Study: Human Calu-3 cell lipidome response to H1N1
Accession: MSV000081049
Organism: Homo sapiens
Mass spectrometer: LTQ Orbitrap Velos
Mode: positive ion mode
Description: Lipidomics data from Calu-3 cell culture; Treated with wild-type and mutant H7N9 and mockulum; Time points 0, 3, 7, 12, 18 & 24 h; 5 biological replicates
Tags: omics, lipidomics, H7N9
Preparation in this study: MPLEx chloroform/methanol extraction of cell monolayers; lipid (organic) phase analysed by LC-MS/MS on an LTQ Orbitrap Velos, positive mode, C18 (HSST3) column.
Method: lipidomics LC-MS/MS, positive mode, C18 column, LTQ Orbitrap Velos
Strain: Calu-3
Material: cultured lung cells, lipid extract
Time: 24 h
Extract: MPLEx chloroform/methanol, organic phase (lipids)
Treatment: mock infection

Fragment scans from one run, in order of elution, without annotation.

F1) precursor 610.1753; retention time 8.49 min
489.0467 3
418.9897 4
415.0304 9
400.9792 7
355.0649 100
299.0576 13
285.0055 11
281.0471 10
266.9952 2
239.0916 9
221.0811 19
149.0428 9

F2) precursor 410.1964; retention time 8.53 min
393.2948 47
391.7195 33
378.0764 9
374.2957 14
369.2138 9
366.1574 12
365.2039 8
352.1595 100
350.1518 17
347.1132 9
335.1939 7
325.0492 10
318.2234 10
317.1942 7
292.2403 9
236.0903 35
233.0893 13
218.9527 75
202.0752 7
120.0572 7
117.0044 33
99.0730 16

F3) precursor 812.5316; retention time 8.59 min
798.1444 4
795.5801 7
794.6583 14
793.9447 5
776.5642 5
768.1965 3
754.7255 3
728.3740 4
727.3523 6
725.6459 91
715.4987 6
714.6533 50
692.4890 7
645.7380 4
637.9825 2
627.6544 86
605.6578 100
604.7895 2
548.2892 4
528.2867 5
525.4124 2
208.0169 96

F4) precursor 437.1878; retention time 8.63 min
420.1594 10
419.2209 53
414.8015 5
407.9258 4
398.8149 8
395.9337 5
395.2840 8
393.1700 6
392.2167 7
378.9898 18
377.1324 13
374.1541 4
349.3508 5
326.8550 11
324.9373 100
322.9752 44
311.1158 4
309.3018 7
303.3754 9
293.1320 7
212.8829 7
210.9395 9

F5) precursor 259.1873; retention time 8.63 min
252.1998 42
241.1554 100
241.1195 73
209.1844 36
203.1393 47
203.0578 90
198.1807 43
195.1134 62
175.1108 52
173.1299 58
173.0483 41
137.1304 36
134.8307 46
128.9515 46
105.0321 64
103.9719 36

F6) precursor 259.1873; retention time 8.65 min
242.1161 24
241.0977 91
231.1920 17
227.1069 6
217.9584 7
217.0902 11
215.1471 4
213.0712 11
203.0779 9
198.9237 16
189.1688 4
185.0543 2
175.0256 3
165.0518 4
163.1506 2
146.9747 100
137.0851 25
135.1462 4
129.0601 37
113.1026 4
105.0703 4
85.0923 3

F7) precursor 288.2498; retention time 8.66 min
270.2391 4
227.1971 42
206.1870 3
178.0683 19
177.0650 6
106.0849 100

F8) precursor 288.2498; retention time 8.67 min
271.2228 6
270.2004 16
260.1419 3
242.2249 3
228.1680 3
227.2899 33
226.2731 2
178.1346 7
106.0959 100

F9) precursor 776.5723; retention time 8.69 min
760.3607 6
759.5981 5
758.6683 15
741.0566 6
732.2080 20
731.4656 5
718.3077 6
717.5521 5
716.3503 12
703.6010 13
691.4918 13
655.4731 7
633.2178 4
625.8275 6
594.9794 6
592.3781 5
591.6312 100
560.1913 5
551.5384 4
548.2023 6
507.5950 5
506.2516 6

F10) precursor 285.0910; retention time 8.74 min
285.0905 100
268.0881 98
257.0597 3
253.0644 2

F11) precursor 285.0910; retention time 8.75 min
282.2711 5
269.0858 16
268.1595 52
267.1335 100
257.2375 18
253.1521 6
243.8465 5
243.1677 30
242.1750 10
241.2372 8
239.0872 36
229.1018 31
225.2104 24
223.0624 9
219.1622 4
211.2006 17
209.2484 5
203.1554 3
197.2094 13
195.0201 6
187.1212 6
169.1982 7

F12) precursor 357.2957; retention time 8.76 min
341.0124 4
339.0054 2
326.8494 23
324.9836 3
317.8564 5
316.8541 100
315.1431 6
298.8430 4
297.1335 4
287.0023 3
276.8134 2
268.9675 2
267.9644 34
237.9182 4
227.9224 14
221.1516 3
203.0196 3
185.0099 3
133.0479 2
115.0376 30
105.0323 9

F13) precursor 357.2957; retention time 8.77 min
340.9417 44
340.1184 5
339.1068 24
320.9676 3
316.2684 2
313.9878 2
311.0529 3
301.1538 3
297.1046 14
245.0730 100
235.1365 2
227.1356 16
133.0201 19
114.9549 37
113.1041 8

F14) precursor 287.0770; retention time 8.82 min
278.1872 3
270.1949 11
269.0618 29
245.1934 5
224.0967 2
222.8172 5
189.0526 3
187.0504 3
177.0726 100
175.1818 3
110.9251 2

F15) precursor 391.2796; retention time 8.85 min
335.0397 27
239.0412 2
167.0313 8
161.0339 4
149.0212 100

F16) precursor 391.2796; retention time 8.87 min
373.2596 6
335.0078 3
279.0904 100
261.0797 23
166.9671 15
148.9350 92
113.1200 30
71.0932 6

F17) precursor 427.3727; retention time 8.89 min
409.2214 14
318.8520 4
299.1684 3
269.2074 9
246.0908 2
147.0633 5
129.0528 65
111.0425 100
101.0583 52

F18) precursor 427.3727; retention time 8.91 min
410.2959 5
409.1983 9
366.9362 5
287.1127 19
269.1153 100
129.0069 12
110.9980 4

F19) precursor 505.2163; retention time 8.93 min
496.4959 23
488.8116 8
488.1383 95
487.0093 100
480.0551 10
478.7261 8
478.0493 12
469.3024 21
461.9849 13
460.7382 20
459.6629 8
449.3687 23
447.0750 16
446.1641 8
445.2253 14
429.4184 9
419.9339 15
399.2768 10
393.1853 8
365.1260 24
334.0605 10
253.1919 7

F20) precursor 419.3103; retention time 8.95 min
419.3138 5
411.8748 3
402.2184 9
401.2115 24
391.3637 4
377.9934 2
377.1309 3
375.0349 5
364.1063 3
363.2764 6
361.0925 2
359.0134 3
333.8788 5
301.1781 3
297.1267 3
293.0990 33
275.0348 100
167.0815 2
148.9995 13
127.1203 36

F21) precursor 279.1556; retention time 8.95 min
261.2176 38
261.1806 32
261.1283 19
261.0883 38
255.9076 15
243.2071 15
233.0940 23
219.0542 16
201.0428 22
179.0319 23
153.0892 18
149.0213 100
137.0938 32
135.1146 27
127.1083 15
123.1153 25
123.0791 14
121.0994 23
109.0998 33
107.0838 18
105.0324 46
95.0844 41

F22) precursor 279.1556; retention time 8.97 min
262.2761 7
261.1983 61
259.2465 3
251.2902 11
248.0693 3
245.0841 4
243.1255 13
235.2897 2
233.1781 8
223.1211 4
219.0938 2
209.2438 4
205.0716 100
203.2558 3
201.1659 7
179.1961 4
166.9760 13
157.0889 4
149.0312 18
147.0581 4
137.0699 4
109.1065 3

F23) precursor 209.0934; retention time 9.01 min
192.7905 2
192.1158 2
191.1337 100
177.0852 8
173.1754 5
168.0457 3
167.1201 8
165.1741 6
153.1620 20
151.1828 27
149.0608 12
137.0940 2
135.1035 6
131.1015 18
113.1325 4
109.1000 3
92.1032 3

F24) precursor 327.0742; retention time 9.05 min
310.1604 3
309.1165 39
300.8767 2
299.1551 3
295.2081 3
291.1937 4
285.3440 9
283.1678 5
281.2025 5
271.3072 2
267.0898 18
251.0123 100
231.0805 3
223.1462 22
222.0883 3
207.1107 12
206.2086 6
205.0556 31
175.0382 4
131.0717 3
123.0583 3
105.0688 52

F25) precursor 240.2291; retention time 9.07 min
224.9595 13
224.0415 28
223.1050 47
222.1810 100
212.2104 27
211.2574 8
205.1240 17
198.8190 14
195.0753 29
194.0973 33
192.9937 12
182.0377 6
181.1882 43
178.1739 12
177.0313 11
166.1938 9
164.1735 7
162.1212 14
146.0718 13
133.9815 6
133.0242 14
128.1558 7

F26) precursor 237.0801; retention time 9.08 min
227.9222 3
195.0768 4
195.0334 60
191.0829 2
152.9872 3
134.9769 10
116.9666 100
105.0323 2

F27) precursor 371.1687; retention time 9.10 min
361.9581 7
355.0652 6
329.0798 3
329.0022 11
310.9924 7
285.0052 6
268.9452 8
268.2598 21
205.0982 2
195.0332 100
192.8936 2
159.0133 2
147.0631 7
138.9909 4
133.0840 3
129.0529 29
116.9665 14
111.0426 26
105.0321 5
101.0585 13
93.0091 6

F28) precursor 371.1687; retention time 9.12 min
355.0405 26
354.0787 8
353.0696 13
328.9804 9
311.1485 4
294.9829 3
271.0186 4
268.2435 16
259.1274 100
241.1190 30
194.9427 2
146.9602 23
128.9484 24
111.0388 4

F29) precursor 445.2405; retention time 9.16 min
436.8349 12
429.2007 100
428.1490 14
427.1017 57
426.3615 8
418.8364 7
402.7322 8
401.3970 9
400.2486 9
399.2976 11
385.1575 15
369.4523 6
360.3911 11
332.1784 5
314.0295 5
295.3624 7
266.2427 7
263.2706 9
261.2941 5
253.2047 6
201.1291 5
111.0539 6

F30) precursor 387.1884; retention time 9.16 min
387.1883 9
331.1263 100
275.0644 11
231.0750 9
175.0131 16
101.0586 2
